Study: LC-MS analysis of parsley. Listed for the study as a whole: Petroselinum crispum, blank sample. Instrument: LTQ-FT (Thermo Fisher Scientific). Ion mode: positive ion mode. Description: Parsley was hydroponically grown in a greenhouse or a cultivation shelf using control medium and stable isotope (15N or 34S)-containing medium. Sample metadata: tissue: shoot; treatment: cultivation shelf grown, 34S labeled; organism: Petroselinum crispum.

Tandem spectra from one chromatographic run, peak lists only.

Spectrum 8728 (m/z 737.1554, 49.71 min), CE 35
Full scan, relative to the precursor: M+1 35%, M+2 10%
271.074 100
313.202 2
403.223 2
433.222 2
483.210 1
489.204 2
519.160 25
561.221 2
605.183 65
651.115 6
693.160 2
719.241 1

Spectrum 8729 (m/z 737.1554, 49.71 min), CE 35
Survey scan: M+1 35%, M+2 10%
271.089 100
272.101 13
313.220 1
403.260 2
433.129 2
475.141 1
489.218 2
519.186 27
520.250 5
561.081 2
605.179 60
606.154 16
651.149 6
652.141 2
693.096 1
719.128 1

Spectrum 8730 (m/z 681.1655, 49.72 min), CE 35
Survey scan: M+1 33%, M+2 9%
258.196 3
286.111 8
301.062 100
343.207 1
433.159 2
463.263 5
505.154 3
531.217 2
549.139 49
595.116 6
648.252 4

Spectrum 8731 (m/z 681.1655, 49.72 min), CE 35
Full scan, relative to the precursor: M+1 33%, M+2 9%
258.090 3
286.102 9
287.181 1
301.129 100
302.118 15
343.242 1
433.249 2
463.120 5
464.236 1
505.160 4
531.162 1
549.177 51
550.137 10
595.133 6
596.166 1
637.203 1
663.176 1

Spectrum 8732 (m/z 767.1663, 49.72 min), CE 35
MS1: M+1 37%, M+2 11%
229.048 2
257.083 2
258.112 9
286.136 5
301.083 100
343.271 2
431.082 1
433.187 1
463.204 8
505.119 5
519.264 6
531.229 2
549.173 66
637.252 1
681.212 25
723.260 4
748.526 3
749.283 7

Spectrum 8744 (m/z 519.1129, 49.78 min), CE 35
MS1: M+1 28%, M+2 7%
271.117 100
433.109 21
475.216 3
501.194 3

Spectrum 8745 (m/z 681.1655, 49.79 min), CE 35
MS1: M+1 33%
258.006 3
286.150 10
301.079 100
433.142 2
463.181 5
505.141 3
531.127 1
549.213 48
595.105 5
648.370 3
663.185 1

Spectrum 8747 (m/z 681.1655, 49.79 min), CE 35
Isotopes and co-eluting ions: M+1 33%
258.107 2
286.066 10
287.047 2
301.131 100
302.124 23
343.132 1
433.168 2
463.107 4
464.071 2
505.079 3
549.185 46
550.144 17
595.113 5
596.122 2
649.329 1
663.194 1

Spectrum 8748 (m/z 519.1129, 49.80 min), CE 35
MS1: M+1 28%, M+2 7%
271.086 100
272.081 32
433.129 23
434.220 11
475.165 5
476.255 1
501.070 3
502.174 2

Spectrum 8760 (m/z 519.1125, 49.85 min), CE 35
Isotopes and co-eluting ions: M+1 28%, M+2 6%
271.083 100
433.096 25
475.125 4
501.237 2

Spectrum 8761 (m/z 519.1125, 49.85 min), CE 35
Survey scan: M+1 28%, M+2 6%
271.114 100
272.083 23
433.068 23
434.121 9
475.133 4
476.225 1
501.145 3
502.179 1

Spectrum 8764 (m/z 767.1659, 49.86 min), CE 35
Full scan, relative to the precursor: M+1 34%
229.130 3
257.064 2
258.120 9
286.095 4
301.104 100
343.159 3
463.074 7
505.238 5
519.279 7
531.228 2
549.213 62
681.233 21
723.131 4
748.690 2
749.297 5

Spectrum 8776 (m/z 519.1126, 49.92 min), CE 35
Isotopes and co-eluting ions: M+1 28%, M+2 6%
271.121 100
433.115 24
475.157 4
501.084 3

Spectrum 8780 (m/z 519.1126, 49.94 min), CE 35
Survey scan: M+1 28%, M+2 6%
271.080 91
272.081 100
273.038 40
433.276 8
434.154 29
435.150 21
476.098 6
477.196 4
502.125 5
503.085 3

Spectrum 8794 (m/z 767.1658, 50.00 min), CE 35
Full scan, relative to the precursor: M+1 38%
229.154 3
256.992 2
258.044 9
286.116 4
301.076 100
343.241 2
463.205 4
505.219 5
519.197 5
531.187 2
549.190 66
681.257 20
723.144 4
749.166 5

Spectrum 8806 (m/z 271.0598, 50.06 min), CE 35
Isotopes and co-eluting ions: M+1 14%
90.975 2
118.980 8
120.852 4
127.029 3
131.065 1
144.904 9
145.814 1
146.974 1
153.010 100
154.014 7
162.955 5
168.874 1
179.213 2
187.141 2
200.033 1
201.214 4
203.125 10
203.954 2
215.246 2
225.152 18
226.192 1
228.149 2
229.176 30
230.018 1
243.186 9
244.082 2
247.192 4
253.065 14

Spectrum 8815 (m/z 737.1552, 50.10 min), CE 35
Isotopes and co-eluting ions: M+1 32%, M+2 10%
271.108 65
403.203 2
519.237 11
561.154 6
587.147 1
605.257 100
651.165 5
693.100 1
719.214 1

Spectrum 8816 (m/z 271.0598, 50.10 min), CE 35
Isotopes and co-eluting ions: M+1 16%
96.969 1
119.016 10
120.970 9
133.148 1
144.133 4
144.984 9
146.155 4
148.901 2
152.953 100
163.035 3
164.015 3
170.960 3
188.072 1
192.973 1
199.009 3
203.088 15
211.114 2
213.130 1
215.998 3
225.109 26
226.210 2
229.084 41
238.127 1
243.182 24
247.304 1
253.071 4

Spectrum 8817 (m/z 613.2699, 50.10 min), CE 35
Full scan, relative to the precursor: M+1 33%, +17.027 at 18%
284.114 2
432.380 1
436.323 2
437.335 1
448.075 2
527.179 1
552.494 1
568.474 1
569.406 2
572.135 100
581.339 1
588.878 6
589.676 44
594.289 7
595.316 8

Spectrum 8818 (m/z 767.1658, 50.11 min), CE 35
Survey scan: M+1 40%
229.058 4
257.132 2
258.102 11
259.094 1
286.085 6
287.172 1
301.174 100
302.185 24
343.240 2
344.232 1
463.156 6
464.151 2
505.199 4
506.302 1
519.151 5
520.267 2
531.277 2
532.272 1
549.168 59
550.144 26
680.624 1
681.229 17
682.259 9
723.146 4
724.412 2
749.230 4
750.329 3

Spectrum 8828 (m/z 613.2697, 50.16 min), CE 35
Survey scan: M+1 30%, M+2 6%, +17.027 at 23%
283.227 1
311.232 3
355.890 1
407.420 2
416.303 1
434.241 2
436.261 1
437.200 2
448.156 3
449.727 1
466.341 2
527.156 3
538.652 1
551.417 2
553.425 2
565.998 2
567.034 2
568.747 2
572.095 100
580.099 2
581.338 5
583.362 1
588.759 5
589.607 48
590.543 2
594.465 12
595.320 16
604.355 1

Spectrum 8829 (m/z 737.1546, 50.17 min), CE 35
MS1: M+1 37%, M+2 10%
271.103 70
403.185 2
519.162 14
561.125 5
587.085 2
605.147 100
651.174 5
693.241 1
719.287 1

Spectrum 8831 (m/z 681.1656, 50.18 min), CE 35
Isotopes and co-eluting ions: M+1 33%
258.181 3
286.104 11
301.108 100
433.273 2
463.160 6
505.204 4
531.225 2
549.146 49
595.250 6
637.273 1
648.326 3
649.361 1
662.297 2
663.258 2

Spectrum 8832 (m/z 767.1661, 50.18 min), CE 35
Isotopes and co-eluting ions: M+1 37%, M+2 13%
229.123 3
257.011 2
258.055 13
286.109 5
301.149 100
302.211 23
343.149 1
463.060 5
464.174 1
505.154 4
506.241 1
519.200 6
520.219 2
531.264 2
549.151 59
550.192 18
635.225 2
681.166 19
682.215 7
723.135 3
724.241 1
749.174 4
750.181 2

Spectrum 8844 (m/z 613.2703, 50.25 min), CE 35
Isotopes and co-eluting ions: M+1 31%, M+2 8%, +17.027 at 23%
258.726 2
283.085 2
350.995 2
401.387 3
432.270 3
437.361 6
448.125 7
460.323 3
522.359 2
523.597 4
527.121 9
540.399 2
541.315 4
553.255 3
567.069 4
568.849 6
569.472 8
572.065 100
575.903 2
580.570 2
581.426 4
583.177 3
585.325 4
589.265 13
589.925 38
594.196 18
594.800 9
595.476 37

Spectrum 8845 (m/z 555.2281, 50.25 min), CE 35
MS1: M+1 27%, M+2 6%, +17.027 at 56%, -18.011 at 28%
181.024 5
195.163 7
196.143 16
214.114 3
223.986 4
251.141 4
252.166 8
253.225 100
271.254 21
271.963 2
277.251 4
291.068 3
377.315 4
379.280 4
387.037 2
393.396 6
417.062 5
435.262 20
469.310 6
471.864 2
483.374 7
493.467 7
507.135 3
511.006 13
525.263 4
527.478 5
536.316 15
537.342 11

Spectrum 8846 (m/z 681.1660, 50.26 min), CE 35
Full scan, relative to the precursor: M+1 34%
258.064 3
286.070 10
301.104 100
343.209 1
433.228 3
463.089 6
505.244 4
531.241 1
549.133 49
595.183 6
648.299 2
662.359 3
663.234 2

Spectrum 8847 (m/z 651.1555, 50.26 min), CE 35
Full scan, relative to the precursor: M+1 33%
271.098 100
272.092 13
403.220 2
433.120 4
475.182 4
501.297 1
519.197 60
520.177 13
565.184 5
566.237 2
633.215 2

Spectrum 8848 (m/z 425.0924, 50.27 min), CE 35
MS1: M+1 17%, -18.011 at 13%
126.929 2
135.041 3
145.001 3
213.062 2
225.141 4
230.894 18
249.010 13
271.324 3
285.082 5
301.257 3
302.940 9
320.731 8
323.102 2
336.005 4
355.123 3
361.105 5
367.288 2
370.929 4
378.734 3
381.302 4
388.335 5
388.986 31
396.219 2
397.129 3
406.256 21
407.124 100
408.435 2
410.354 4

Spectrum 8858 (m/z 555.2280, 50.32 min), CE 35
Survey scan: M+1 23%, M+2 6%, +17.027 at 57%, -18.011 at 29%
194.996 8
196.149 18
226.990 6
237.282 8
253.126 100
269.253 17
289.242 7
315.292 8
335.106 16
374.903 13
393.198 22
405.328 6
412.695 11
432.485 9
435.218 37
436.937 11
467.278 10
473.435 13
483.248 7
493.476 6
511.376 55
526.375 9
527.533 6
533.011 15
536.424 17
537.296 33
538.571 18
546.025 25
